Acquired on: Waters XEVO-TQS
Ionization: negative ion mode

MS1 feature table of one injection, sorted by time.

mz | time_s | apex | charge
221.956 | 209 | 2.0e6 | -
206.271 | 209 | 1.7e6 | -
283.606 | 212 | 9.1e6 | -
164.529 | 212 | 8.2e6 | -
450.173 | 212 | 7.8e6 | -
121.250 | 212 | 7.0e6 | -
164.465 | 212 | 6.8e6 | -
120.738 | 212 | 6.8e6 | -
255.694 | 212 | 6.8e6 | -
449.789 | 212 | 6.5e6 | -
121.058 | 212 | 6.4e6 | -
121.122 | 212 | 6.3e6 | -
120.674 | 212 | 5.7e6 | -
165.362 | 212 | 5.4e6 | -
114.336 | 212 | 5.1e6 | -
477.955 | 212 | 5.0e6 | -
120.610 | 212 | 4.9e6 | -
121.314 | 212 | 4.6e6 | -
120.546 | 212 | 4.5e6 | -
284.502 | 212 | 4.1e6 | -
478.595 | 212 | 3.7e6 | -
165.426 | 212 | 3.6e6 | -
312.414 | 212 | 3.0e6 | -
115.360 | 212 | 3.0e6 | -
479.235 | 212 | 2.5e6 | -
256.590 | 212 | 2.4e6 | -
479.427 | 212 | 2.3e6 | -
266.897 | 212 | 2.0e6 | -
150.445 | 212 | 1.9e6 | -
284.182 | 215 | 5.2e6 | -
256.142 | 215 | 4.6e6 | -
116.384 | 215 | 4.6e6 | -
282.582 | 215 | 4.0e6 | -
450.750 | 215 | 3.1e6 | -
326.113 | 215 | 2.7e6 | -
165.810 | 215 | 2.6e6 | -
297.498 | 215 | 2.5e6 | -
312.734 | 215 | 2.5e6 | -
312.606 | 215 | 2.3e6 | -
478.915 | 215 | 2.3e6 | -
146.539 | 215 | 2.3e6 | -
365.419 | 215 | 1.9e6 | -
283.862 | 217 | 5.6e6 | -
338.533 | 217 | 2.9e6 | -
312.542 | 217 | 2.5e6 | -
224.005 | 217 | 2.4e6 | -
312.094 | 217 | 2.4e6 | -
339.621 | 217 | 2.0e6 | -
339.685 | 217 | 1.9e6 | -
179.126 | 220 | 9.9e6 | -
336.804 | 220 | 1.7e6 | -
256.398 | 223 | 4.1e6 | -
337.124 | 223 | 2.5e6 | -
221.636 | 223 | 2.1e6 | -
225.541 | 223 | 2.0e6 | -
146.475 | 223 | 2.0e6 | -
222.020 | 223 | 1.6e6 | -
207.808 | 225 | 5.2e6 | -
210.881 | 225 | 4.1e6 | -
478.659 | 225 | 3.8e6 | -
225.861 | 225 | 2.4e6 | -
223.429 | 225 | 2.3e6 | -
365.291 | 225 | 2.3e6 | -
216.258 | 225 | 1.8e6 | -
179.959 | 225 | 1.6e6 | -
211.073 | 228 | 5.6e6 | -
61.579 | 228 | 3.9e6 | -
207.616 | 228 | 3.4e6 | -
223.493 | 228 | 2.8e6 | -
223.301 | 228 | 2.4e6 | -
180.023 | 228 | 2.4e6 | -
337.444 | 228 | 2.0e6 | -
127.845 | 228 | 2.0e6 | -
222.852 | 228 | 2.0e6 | -
364.843 | 228 | 1.9e6 | -
365.099 | 230 | 2.3e6 | -
128.101 | 230 | 2.0e6 | -
207.424 | 230 | 1.9e6 | -
284.566 | 230 | 1.4e6 | -
116.448 | 233 | 7.4e6 | -
207.552 | 233 | 2.9e6 | -
305.180 | 233 | 2.8e6 | -
208.128 | 233 | 2.0e6 | -
304.796 | 233 | 2.0e6 | -
311.966 | 233 | 1.9e6 | -
365.227 | 233 | 1.7e6 | -
284.630 | 233 | 1.6e6 | -
116.576 | 236 | 9.8e6 | -
115.296 | 236 | 7.1e6 | -
217.411 | 236 | 4.9e6 | -
123.363 | 236 | 4.3e6 | -
146.859 | 236 | 3.9e6 | -
203.262 | 236 | 3.8e6 | -
210.689 | 236 | 3.3e6 | -
147.179 | 236 | 3.1e6 | -
292.761 | 236 | 1.6e6 | -
210.817 | 238 | 5.8e6 | -
125.476 | 238 | 5.4e6 | -
146.987 | 238 | 5.3e6 | -
146.731 | 238 | 4.6e6 | -
200.637 | 238 | 3.9e6 | -
298.906 | 238 | 3.5e6 | -
200.573 | 238 | 3.2e6 | -
127.588 | 238 | 2.8e6 | -
217.539 | 238 | 1.9e6 | -
365.035 | 238 | 1.8e6 | -
123.427 | 241 | 7.7e6 | -
203.326 | 241 | 7.4e6 | -
298.714 | 241 | 5.2e6 | -
200.765 | 241 | 4.1e6 | -
298.842 | 241 | 3.8e6 | -
211.329 | 241 | 3.4e6 | -
210.625 | 241 | 3.2e6 | -
298.394 | 241 | 2.8e6 | -
217.923 | 241 | 2.6e6 | -
304.540 | 241 | 2.5e6 | -
450.622 | 244 | 9.5e6 | -
450.366 | 244 | 9.4e6 | -
450.494 | 244 | 9.3e6 | -
450.430 | 244 | 8.7e6 | -
450.942 | 244 | 8.7e6 | -
450.686 | 244 | 8.4e6 | -
336.932 | 244 | 7.6e6 | -
337.060 | 244 | 5.7e6 | -
336.740 | 244 | 5.6e6 | -
451.262 | 244 | 4.0e6 | -
380.911 | 244 | 1.6e6 | -
201.214 | 246 | 5.4e6 | -
58.442 | 246 | 5.3e6 | -
210.945 | 246 | 5.2e6 | -
201.150 | 246 | 3.9e6 | -
200.958 | 246 | 3.9e6 | -
380.975 | 246 | 2.5e6 | -
217.667 | 246 | 2.3e6 | -
210.433 | 246 | 1.8e6 | -
200.445 | 246 | 1.6e6 | -
217.347 | 249 | 8.7e6 | -
200.829 | 249 | 4.8e6 | -
201.086 | 249 | 4.7e6 | -
201.278 | 249 | 3.7e6 | -
200.509 | 249 | 2.7e6 | -
381.167 | 249 | 1.9e6 | -
232.839 | 249 | 1.5e6 | -
216.386 | 251 | 9.5e6 | -
212.673 | 251 | 8.9e6 | -
205.375 | 251 | 7.1e6 | -
214.338 | 251 | 6.3e6 | -
211.009 | 251 | 5.8e6 | -
211.201 | 251 | 5.8e6 | -
200.894 | 251 | 5.5e6 | -
211.137 | 251 | 4.5e6 | -
204.223 | 251 | 4.4e6 | -
210.753 | 251 | 3.8e6 | -
210.561 | 251 | 3.3e6 | -
208.064 | 251 | 3.1e6 | -
207.616 | 251 | 2.6e6 | -
253.133 | 251 | 2.4e6 | -
292.441 | 251 | 1.8e6 | -
214.722 | 254 | 1.0e7 | -
214.466 | 254 | 9.4e6 | -
203.518 | 254 | 9.3e6 | -
214.530 | 254 | 9.1e6 | -
212.737 | 254 | 8.6e6 | -
203.390 | 254 | 8.4e6 | -
214.402 | 254 | 8.3e6 | -
212.993 | 254 | 6.9e6 | -
214.274 | 254 | 5.5e6 | -
212.289 | 254 | 4.5e6 | -
211.265 | 254 | 4.2e6 | -
208.000 | 254 | 3.1e6 | -
207.872 | 254 | 2.8e6 | -
218.115 | 254 | 2.4e6 | -
217.859 | 254 | 2.4e6 | -
217.987 | 254 | 2.3e6 | -
127.781 | 254 | 2.3e6 | -
252.877 | 254 | 2.0e6 | -
217.603 | 254 | 1.9e6 | -
326.177 | 254 | 1.9e6 | -
221.316 | 254 | 1.7e6 | -
219.011 | 254 | 1.7e6 | -
293.017 | 254 | 1.6e6 | -
123.619 | 257 | 9.5e6 | -
214.978 | 257 | 9.4e6 | -
212.353 | 257 | 5.2e6 | -
215.170 | 257 | 5.0e6 | -
201.022 | 257 | 4.3e6 | -
117.281 | 257 | 4.1e6 | -
213.185 | 257 | 4.0e6 | -
207.680 | 257 | 3.7e6 | -
212.225 | 257 | 2.9e6 | -
207.552 | 257 | 2.8e6 | -
214.210 | 257 | 2.7e6 | -
218.179 | 257 | 2.5e6 | -
147.051 | 257 | 2.5e6 | -
225.925 | 257 | 2.5e6 | -
303.387 | 257 | 2.3e6 | -
127.973 | 257 | 2.3e6 | -
221.380 | 257 | 2.3e6 | -
294.873 | 257 | 2.3e6 | -
127.845 | 257 | 2.1e6 | -
305.820 | 257 | 1.9e6 | -
212.801 | 259 | 9.9e6 | -
212.929 | 259 | 9.3e6 | -
212.865 | 259 | 8.2e6 | -
298.778 | 259 | 3.6e6 | -
223.685 | 259 | 3.4e6 | -
206.271 | 259 | 3.0e6 | -
62.091 | 259 | 2.8e6 | -
299.034 | 259 | 2.8e6 | -
217.475 | 259 | 2.6e6 | -
299.290 | 259 | 2.3e6 | -
303.772 | 259 | 2.3e6 | -
303.195 | 259 | 2.2e6 | -
253.005 | 259 | 2.2e6 | -
312.798 | 259 | 2.0e6 | -
225.605 | 259 | 1.8e6 | -
303.259 | 259 | 1.7e6 | -
314.847 | 259 | 1.5e6 | -
314.975 | 259 | 1.4e6 | -
297.370 | 259 | 1.2e6 | -
214.914 | 262 | 9.6e6 | -
204.095 | 262 | 9.4e6 | -
123.555 | 262 | 9.3e6 | -
215.042 | 262 | 8.6e6 | -
212.545 | 262 | 8.4e6 | -
117.217 | 262 | 7.7e6 | -
205.311 | 262 | 5.3e6 | -
223.557 | 262 | 4.9e6 | -
223.749 | 262 | 4.1e6 | -
216.322 | 262 | 4.0e6 | -
123.299 | 262 | 3.7e6 | -
218.051 | 262 | 3.0e6 | -
292.825 | 262 | 2.8e6 | -
314.718 | 262 | 2.6e6 | -
128.101 | 262 | 2.5e6 | -
221.700 | 262 | 2.3e6 | -
303.644 | 262 | 2.3e6 | -
127.909 | 262 | 2.1e6 | -
297.178 | 262 | 2.0e6 | -
301.723 | 262 | 1.8e6 | -
116.320 | 262 | 1.7e6 | -
117.345 | 262 | 1.6e6 | -
312.030 | 262 | 1.6e6 | -
311.774 | 262 | 1.3e6 | -
117.153 | 265 | 9.0e6 | -
203.454 | 265 | 8.9e6 | -
206.079 | 265 | 8.4e6 | -
205.439 | 265 | 8.4e6 | -
61.835 | 265 | 3.3e6 | -
207.424 | 265 | 3.1e6 | -
303.708 | 265 | 3.1e6 | -
61.771 | 265 | 3.0e6 | -
205.247 | 265 | 2.9e6 | -
217.795 | 265 | 2.4e6 | -
221.572 | 265 | 2.4e6 | -
146.923 | 265 | 2.2e6 | -
221.636 | 265 | 2.1e6 | -
203.198 | 265 | 2.0e6 | -
292.697 | 265 | 1.9e6 | -
174.901 | 265 | 1.9e6 | -
204.159 | 267 | 9.1e6 | -
212.481 | 267 | 6.8e6 | -
206.143 | 267 | 6.5e6 | -
212.417 | 267 | 6.3e6 | -
206.207 | 267 | 5.3e6 | -
200.701 | 267 | 3.3e6 | -
207.488 | 267 | 3.1e6 | -
207.744 | 267 | 3.0e6 | -
61.707 | 267 | 3.0e6 | -
61.579 | 267 | 3.0e6 | -
299.226 | 267 | 3.0e6 | -
312.734 | 267 | 2.6e6 | -
296.602 | 267 | 2.6e6 | -
303.323 | 267 | 2.5e6 | -
294.809 | 267 | 2.4e6 | -
292.569 | 267 | 2.4e6 | -
62.219 | 267 | 2.3e6 | -
147.115 | 267 | 2.3e6 | -
298.458 | 267 | 2.1e6 | -
256.206 | 267 | 1.9e6 | -
312.478 | 270 | 2.8e6 | -
61.643 | 270 | 2.7e6 | -
311.454 | 270 | 2.7e6 | -
142.186 | 278 | 9.4e6 | -
141.674 | 278 | 9.2e6 | -
142.250 | 278 | 9.1e6 | -
223.429 | 278 | 8.9e6 | -
141.610 | 278 | 7.5e6 | -
59.338 | 278 | 6.9e6 | -
142.314 | 278 | 5.5e6 | -
223.493 | 278 | 4.6e6 | -
223.813 | 278 | 4.2e6 | -
657.055 | 280 | 9.9e6 | -
656.479 | 280 | 9.7e6 | -
738.793 | 280 | 9.6e6 | -
738.665 | 280 | 9.3e6 | -
738.729 | 280 | 9.3e6 | -
656.991 | 280 | 9.1e6 | -
656.543 | 280 | 8.8e6 | -
656.607 | 280 | 8.6e6 | -
656.351 | 280 | 8.4e6 | -
574.931 | 280 | 8.1e6 | -
574.611 | 280 | 7.7e6 | -
574.675 | 280 | 7.3e6 | -
344.806 | 280 | 7.0e6 | -
574.739 | 280 | 6.1e6 | -
426.809 | 280 | 6.1e6 | -
574.867 | 280 | 6.1e6 | -
574.803 | 280 | 5.9e6 | -
345.190 | 280 | 5.7e6 | -
426.873 | 280 | 5.6e6 | -
426.617 | 280 | 5.5e6 | -
575.059 | 280 | 5.5e6 | -
345.126 | 280 | 5.2e6 | -
492.870 | 280 | 5.0e6 | -
574.995 | 280 | 4.8e6 | -
427.001 | 280 | 4.7e6 | -
426.745 | 280 | 4.2e6 | -
493.062 | 280 | 4.0e6 | -
574.355 | 280 | 3.9e6 | -
508.937 | 280 | 3.9e6 | -
410.741 | 280 | 3.8e6 | -
508.873 | 280 | 3.2e6 | -
508.744 | 280 | 3.1e6 | -
344.998 | 283 | 7.1e6 | -
410.677 | 283 | 4.9e6 | -
345.062 | 283 | 4.5e6 | -
344.742 | 283 | 4.1e6 | -
345.254 | 283 | 3.6e6 | -
344.550 | 283 | 3.6e6 | -
344.678 | 283 | 3.5e6 | -
178.870 | 286 | 6.9e6 | -
380.847 | 286 | 3.8e6 | -
178.934 | 288 | 7.7e6 | -
178.998 | 288 | 7.7e6 | -
179.190 | 288 | 6.5e6 | -
178.678 | 288 | 6.5e6 | -
178.806 | 288 | 6.3e6 | -
311.070 | 288 | 5.6e6 | -
179.254 | 288 | 5.5e6 | -
298.650 | 288 | 3.0e6 | -
380.975 | 288 | 2.8e6 | -
478.275 | 288 | 2.7e6 | -
380.655 | 288 | 2.5e6 | -
364.907 | 288 | 2.5e6 | -
365.163 | 288 | 2.4e6 | -
365.355 | 288 | 1.9e6 | -
179.062 | 291 | 6.9e6 | -
311.326 | 291 | 4.2e6 | -
150.829 | 291 | 4.0e6 | -
151.213 | 291 | 3.5e6 | -
150.893 | 291 | 3.4e6 | -
255.758 | 291 | 3.1e6 | -
364.971 | 291 | 2.7e6 | -
151.341 | 291 | 1.8e6 | -
206.079 | 294 | 9.6e6 | -
283.478 | 294 | 8.0e6 | -
123.555 | 294 | 7.5e6 | -
178.742 | 294 | 6.3e6 | -
178.614 | 294 | 4.5e6 | -
123.363 | 294 | 4.1e6 | -
283.670 | 294 | 3.7e6 | -
339.237 | 294 | 3.6e6 | -
478.211 | 294 | 3.5e6 | -
125.412 | 294 | 3.2e6 | -
127.973 | 294 | 2.0e6 | -
255.374 | 296 | 9.1e6 | -
212.737 | 296 | 8.7e6 | -
123.875 | 296 | 8.3e6 | -
123.747 | 296 | 8.0e6 | -
123.811 | 296 | 7.7e6 | -
212.353 | 296 | 5.4e6 | -
125.668 | 296 | 5.2e6 | -
123.491 | 296 | 5.1e6 | -
207.808 | 296 | 4.4e6 | -
151.149 | 296 | 4.0e6 | -
178.550 | 296 | 3.9e6 | -
207.424 | 296 | 3.6e6 | -
284.118 | 296 | 3.1e6 | -
125.348 | 296 | 2.7e6 | -
252.813 | 296 | 1.9e6 | -
123.939 | 299 | 9.4e6 | -
212.993 | 299 | 7.1e6 | -
179.126 | 299 | 6.7e6 | -
217.347 | 299 | 6.1e6 | -
213.057 | 299 | 6.0e6 | -
254.670 | 299 | 5.8e6 | -
212.417 | 299 | 5.7e6 | -
123.427 | 299 | 5.2e6 | -
255.566 | 299 | 4.7e6 | -
179.318 | 299 | 3.8e6 | -
216.322 | 299 | 3.1e6 | -
150.701 | 299 | 2.9e6 | -
256.462 | 299 | 2.7e6 | -
294.489 | 299 | 2.6e6 | -
215.234 | 299 | 2.5e6 | -
146.795 | 299 | 2.3e6 | -
301.915 | 299 | 2.2e6 | -
201.086 | 299 | 2.0e6 | -
254.862 | 302 | 9.4e6 | -
